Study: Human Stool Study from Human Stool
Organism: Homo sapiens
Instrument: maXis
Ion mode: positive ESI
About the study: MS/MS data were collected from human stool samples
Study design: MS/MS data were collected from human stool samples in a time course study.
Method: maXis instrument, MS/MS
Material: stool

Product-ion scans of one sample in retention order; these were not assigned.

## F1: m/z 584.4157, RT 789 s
<peaks>
[325.2155, 4.1]
[302.1574, 5.1]
[301.1483, 9.1]
[300.1368, 27.2]
[299.1357, 100.0]
[286.1293, 10.2]
[251.1734, 5.0]
[221.1493, 6.2]
[183.1133, 4.3]
[175.1587, 4.2]
[173.1288, 6.1]
[145.0999, 7.2]
[133.0988, 4.9]
[109.1025, 4.6]
</peaks>

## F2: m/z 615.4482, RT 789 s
<peaks>
[615.4497, 100.0]
[613.4449, 35.5]
[402.3318, 10.5]
[264.2628, 13.7]
[242.1369, 10.8]
[204.0817, 16.7]
[178.0976, 10.0]
[157.0894, 10.0]
[144.0651, 10.0]
[139.0586, 14.1]
[138.0535, 11.2]
[134.1015, 10.2]
[130.0741, 10.5]
[97.0346, 10.5]
</peaks>

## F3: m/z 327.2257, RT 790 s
<peaks>
[327.2247, 100.0]
[325.2177, 13.6]
[256.2623, 15.2]
[243.8854, 11.5]
[235.8926, 13.8]
[234.9059, 16.7]
[233.8971, 18.4]
[228.8913, 14.6]
[220.8652, 16.7]
[215.8917, 14.0]
[194.8639, 14.7]
[187.0623, 14.4]
[131.0758, 12.6]
[117.9563, 16.3]
</peaks>

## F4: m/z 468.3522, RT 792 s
<peaks>
[468.3520, 100.0]
[466.3665, 3.7]
[465.3737, 3.8]
[344.1914, 2.4]
[343.1848, 2.4]
[314.1721, 2.5]
[306.2825, 3.2]
[305.2773, 15.4]
[298.3595, 2.5]
[189.0213, 2.9]
[187.0697, 3.0]
[186.0645, 15.9]
[169.0236, 4.8]
[160.0743, 2.8]
</peaks>

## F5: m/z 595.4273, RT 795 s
<peaks>
[595.4275, 100.0]
[593.4184, 13.7]
[417.3575, 6.3]
[416.3591, 6.3]
[319.2211, 5.7]
[318.2121, 11.5]
[317.1989, 6.2]
[316.1982, 25.7]
[276.1921, 5.5]
[259.1905, 5.7]
[191.1064, 6.9]
[189.1097, 5.7]
[139.1142, 5.2]
[121.1006, 5.2]
</peaks>

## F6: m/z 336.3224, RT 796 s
<peaks>
[336.3216, 100.0]
[280.2622, 9.2]
[263.2387, 14.9]
[259.1340, 7.1]
[254.8292, 7.8]
[240.2200, 6.9]
[205.0655, 7.5]
[185.0155, 7.1]
[175.1443, 10.7]
[166.1248, 8.6]
[154.1265, 9.9]
[126.0877, 7.0]
[110.0811, 9.1]
[109.0641, 15.9]
</peaks>

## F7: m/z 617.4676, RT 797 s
<peaks>
[617.4669, 100.0]
[615.4524, 51.4]
[614.4252, 5.8]
[580.0146, 4.7]
[491.5703, 4.2]
[451.3203, 4.5]
[451.2783, 4.8]
[340.2580, 4.9]
[339.2455, 11.1]
[338.2306, 4.4]
[337.2348, 16.1]
[336.1802, 5.5]
[335.2109, 5.2]
[299.2599, 5.1]
</peaks>

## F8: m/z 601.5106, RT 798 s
<peaks>
[601.5113, 100.0]
[599.4508, 34.7]
[598.8863, 8.7]
[598.4477, 49.7]
[551.2882, 9.7]
[321.2363, 11.9]
[320.2176, 12.0]
[319.2543, 15.5]
[268.0117, 9.7]
[264.1920, 10.2]
[219.1710, 11.6]
[177.0569, 8.8]
[161.1303, 8.8]
[125.0980, 12.3]
</peaks>

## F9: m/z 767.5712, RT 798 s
<peaks>
[765.5413, 5.7]
[765.5063, 6.7]
[713.5235, 5.1]
[358.2780, 30.8]
[357.2747, 100.0]
[340.2802, 7.1]
[339.2653, 10.2]
[337.2476, 5.5]
[301.2080, 6.6]
[275.2034, 5.8]
[243.2127, 5.5]
[215.1778, 5.5]
[175.1483, 5.5]
[149.1312, 6.2]
</peaks>

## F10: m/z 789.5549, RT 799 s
<peaks>
[789.5580, 100.0]
[787.5537, 15.1]
[787.5410, 11.5]
[415.2831, 7.5]
[397.2675, 6.9]
[396.2592, 6.5]
[357.2807, 7.9]
[343.1638, 6.6]
[339.1801, 8.9]
[298.9886, 6.4]
[280.2316, 10.0]
[213.0668, 7.8]
[184.0719, 10.3]
[123.1115, 8.9]
</peaks>

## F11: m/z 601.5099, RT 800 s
<peaks>
[601.5094, 100.0]
[599.4421, 23.0]
[598.4459, 17.1]
[581.4871, 7.6]
[561.3211, 7.5]
[345.0960, 8.8]
[319.2499, 13.7]
[319.2054, 10.1]
[316.0815, 7.4]
[305.2363, 12.1]
[248.1337, 7.5]
[234.1164, 7.4]
[221.1087, 12.4]
[97.1041, 8.5]
</peaks>

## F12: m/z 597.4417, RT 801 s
<peaks>
[597.4416, 100.0]
[595.4221, 70.5]
[594.4142, 8.2]
[318.2141, 25.9]
[317.2040, 9.3]
[316.1943, 19.3]
[312.3323, 8.8]
[305.2383, 8.1]
[259.1931, 9.5]
[247.1323, 8.1]
[234.1115, 9.2]
[177.0893, 11.9]
[137.1281, 8.2]
[113.0962, 10.9]
</peaks>

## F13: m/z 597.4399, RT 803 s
<peaks>
[597.4418, 100.0]
[595.4238, 95.2]
[506.3553, 10.8]
[318.2088, 38.3]
[316.2015, 13.5]
[305.2421, 11.5]
[293.2452, 11.7]
[279.2255, 13.9]
[275.1622, 15.0]
[248.2436, 14.8]
[248.1366, 12.4]
[233.1113, 16.3]
[221.1193, 14.2]
[165.0890, 12.5]
</peaks>

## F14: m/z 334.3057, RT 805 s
<peaks>
[334.3071, 100.0]
[306.3061, 12.5]
[230.8849, 13.4]
[221.8863, 11.4]
[212.2345, 10.5]
[195.1459, 12.7]
[189.1614, 10.5]
[181.0755, 13.5]
[157.0993, 11.8]
[150.0891, 12.3]
[110.0955, 10.7]
[107.0490, 11.4]
[99.0579, 10.2]
[98.0587, 12.7]
</peaks>

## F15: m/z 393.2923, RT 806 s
<peaks>
[393.2870, 6.0]
[348.3167, 8.6]
[303.2326, 2.5]
[300.0819, 2.6]
[198.9946, 3.4]
[189.0007, 4.2]
[174.9866, 3.5]
[167.0330, 10.4]
[151.0319, 2.8]
[150.0237, 10.1]
[149.0223, 100.0]
[142.9958, 3.0]
[121.0316, 4.3]
[86.0842, 2.8]
</peaks>

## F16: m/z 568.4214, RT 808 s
<peaks>
[211.1453, 54.5]
[209.1306, 62.3]
[185.1311, 89.4]
[175.1466, 46.3]
[173.1313, 46.4]
[171.1149, 54.5]
[169.0988, 48.1]
[159.1156, 86.9]
[157.0985, 82.7]
[145.1008, 100.0]
[143.0846, 49.4]
[133.1007, 52.5]
[121.1003, 53.6]
[119.0852, 85.2]
</peaks>

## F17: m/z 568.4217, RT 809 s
<peaks>
[211.1458, 42.8]
[209.1289, 59.5]
[185.1296, 52.0]
[175.1458, 77.1]
[173.1297, 75.1]
[171.1144, 74.5]
[169.0986, 54.5]
[159.1148, 69.6]
[157.0992, 88.8]
[145.0997, 100.0]
[143.0832, 46.1]
[133.1000, 60.0]
[119.0847, 79.9]
[105.0689, 57.4]
</peaks>

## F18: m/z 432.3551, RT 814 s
<peaks>
[231.1303, 8.4]
[203.0996, 10.0]
[192.1085, 10.8]
[191.1051, 100.0]
[189.1269, 9.8]
[189.0894, 19.6]
[173.0901, 11.5]
[165.0889, 7.4]
[164.0802, 26.4]
[152.0814, 16.2]
[151.0755, 39.2]
[149.0246, 11.7]
[135.0777, 7.5]
[123.1210, 7.5]
</peaks>

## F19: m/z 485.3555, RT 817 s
<peaks>
[485.3546, 100.0]
[483.3712, 19.1]
[426.3473, 7.1]
[304.6691, 6.0]
[283.2564, 6.1]
[210.2267, 6.2]
[204.1017, 6.8]
[191.1049, 5.8]
[187.1576, 6.9]
[165.1298, 6.1]
[163.0927, 6.4]
[138.0596, 7.4]
[137.0603, 9.7]
[114.1280, 6.5]
</peaks>

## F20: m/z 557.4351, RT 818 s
<peaks>
[557.4306, 100.0]
[555.4415, 5.2]
[473.4381, 5.1]
[427.3576, 5.4]
[369.2589, 5.1]
[279.2064, 6.4]
[231.1240, 5.1]
[205.1168, 5.1]
[181.1534, 5.5]
[175.1496, 5.7]
[139.1126, 5.5]
[135.1187, 5.1]
[119.0898, 6.9]
[106.0744, 5.4]
</peaks>

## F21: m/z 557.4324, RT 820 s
<peaks>
[557.4294, 100.0]
[420.2941, 6.1]
[403.3410, 6.1]
[374.6562, 6.2]
[307.2382, 5.8]
[285.1864, 6.1]
[266.1596, 5.8]
[261.1376, 6.3]
[234.9989, 6.6]
[194.0618, 7.1]
[151.0987, 6.0]
[137.1292, 6.0]
[137.0943, 6.1]
[105.0736, 5.7]
</peaks>

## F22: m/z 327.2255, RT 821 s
<peaks>
[327.2256, 100.0]
[284.2933, 12.8]
[261.8894, 11.4]
[256.8933, 10.5]
[256.2574, 14.7]
[251.9045, 9.3]
[230.8612, 10.1]
[217.8847, 24.5]
[210.8775, 9.3]
[200.0836, 10.7]
[187.1190, 12.8]
[158.8835, 10.6]
[147.0918, 11.0]
[134.0648, 9.3]
</peaks>

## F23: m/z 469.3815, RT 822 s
<peaks>
[469.3827, 100.0]
[467.4445, 3.2]
[466.5331, 9.7]
[466.3726, 3.2]
[432.0310, 3.1]
[428.3329, 3.0]
[371.2563, 2.9]
[357.3596, 3.1]
[233.8979, 2.9]
[193.0006, 3.2]
[187.0313, 3.8]
[155.0859, 3.0]
[134.0996, 2.9]
[118.0841, 3.0]
</peaks>

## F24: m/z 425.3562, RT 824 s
<peaks>
[425.3561, 100.0]
[341.0021, 3.5]
[333.8166, 3.6]
[240.1156, 3.5]
[233.1017, 4.0]
[199.0259, 3.6]
[186.9816, 5.7]
[176.9890, 3.7]
[171.0492, 3.5]
[170.9953, 3.7]
[165.0894, 5.7]
[156.9817, 5.1]
[149.1069, 4.0]
[126.9759, 3.8]
</peaks>

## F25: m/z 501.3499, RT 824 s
<peaks>
[501.3485, 73.3]
[499.4067, 19.0]
[499.3734, 11.9]
[481.5041, 12.4]
[431.3448, 10.9]
[376.2887, 20.2]
[375.2829, 100.0]
[362.1837, 11.6]
[335.2381, 11.0]
[289.0974, 11.7]
[208.2013, 18.8]
[201.1664, 11.2]
[185.1374, 14.5]
[107.0368, 13.1]
</peaks>

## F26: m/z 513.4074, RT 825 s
<peaks>
[513.4075, 100.0]
[509.3707, 3.8]
[493.4456, 3.7]
[463.8598, 3.4]
[371.1562, 3.5]
[343.2154, 3.6]
[341.1599, 3.9]
[285.2809, 6.1]
[255.1278, 3.4]
[240.2665, 4.2]
[190.9073, 3.9]
[185.0238, 3.5]
[175.1129, 4.1]
[153.0526, 3.5]
</peaks>

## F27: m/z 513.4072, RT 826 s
<peaks>
[513.4046, 100.0]
[511.4445, 6.4]
[511.3517, 6.6]
[479.0812, 6.5]
[374.2523, 6.3]
[373.2455, 6.6]
[283.2562, 7.4]
[197.1504, 6.6]
[191.1020, 6.1]
[164.0662, 8.4]
[163.1458, 8.1]
[149.0606, 6.6]
[123.1127, 6.6]
[121.0308, 5.9]
</peaks>

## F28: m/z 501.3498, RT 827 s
<peaks>
[501.3482, 33.6]
[499.4510, 5.8]
[499.3521, 8.1]
[482.3936, 9.5]
[375.2822, 15.8]
[347.1882, 7.4]
[340.3416, 9.3]
[331.2935, 6.2]
[252.9132, 5.9]
[206.8743, 5.6]
[161.0767, 23.5]
[160.0749, 100.0]
[159.0740, 9.2]
[46.0435, 5.9]
</peaks>

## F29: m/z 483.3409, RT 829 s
<peaks>
[441.3039, 81.4]
[440.3660, 69.8]
[439.2363, 68.6]
[437.3429, 77.9]
[327.9407, 72.1]
[217.1504, 100.0]
[190.9071, 73.3]
[183.1116, 72.1]
[176.1216, 70.9]
[154.1314, 68.6]
[135.0457, 76.7]
[120.0880, 88.4]
[105.0696, 73.3]
[84.8971, 74.4]
</peaks>

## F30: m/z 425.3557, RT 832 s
<peaks>
[425.3585, 100.0]
[317.8123, 17.7]
[205.1232, 20.6]
[203.1073, 19.5]
[191.1061, 17.9]
[189.1647, 19.9]
[187.1134, 14.4]
[177.0921, 21.8]
[165.0899, 91.8]
[164.0793, 16.1]
[145.1140, 21.3]
[137.1328, 20.9]
[109.0999, 36.2]
[107.0850, 15.8]
</peaks>
